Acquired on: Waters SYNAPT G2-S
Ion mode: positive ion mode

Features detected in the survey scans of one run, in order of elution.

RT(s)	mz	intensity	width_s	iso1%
1387	283.1768	4.8e2	58	-
1387	345.1672	4.6e2	140	-
1387	498.2375	4.5e2	157	-
1387	278.9527	4.5e2	34	-
1391	839.6169	8.4e2	57	-
1391	717.3650	7.8e2	206	-
1391	734.5355	6.3e2	44	61
1391	271.1521	5.9e2	106	-
1391	719.5155	5.5e2	29	-
1391	459.2729	5.3e2	41	-
1391	733.5592	5.3e2	32	-
1391	512.4133	4.7e2	120	-
1396	837.2299	8.9e2	83	-
1396	759.5528	7.2e2	42	-
1396	393.2095	6.5e2	111	-
1396	381.1102	5.8e2	107	-
1396	308.2163	5.8e2	41	-
1396	371.1038	5.4e2	65	-
1396	126.0227	4.5e2	57	-
1396	441.2976	4.4e2	53	-
1396	771.5591	4.3e2	66	-
1396	600.4723	4.2e2	29	-
1396	416.0368	3.8e2	74	-
1396	188.1287	3.6e2	37	-
1399	541.2553	1.1e3	53	-
1399	816.6293	6.8e2	46	-
1399	678.4732	4.5e2	44	-
1399	805.4122	4.5e2	29	-
1399	564.6072	4.2e2	25	-
1399	753.2341	4.1e2	37	-
1399	213.8475	3.9e2	20	-
1404	547.3523	6.3e2	66	-
1404	240.9866	4.7e2	58	-
1404	783.1370	4.7e2	32	-
1404	838.5940	4.0e2	34	-
1408	750.5603	5.8e2	49	-
1408	399.2548	5.7e2	54	-
1408	679.4312	4.6e2	29	-
1408	125.0264	4.6e2	29	-
1408	374.6558	3.5e2	44	-
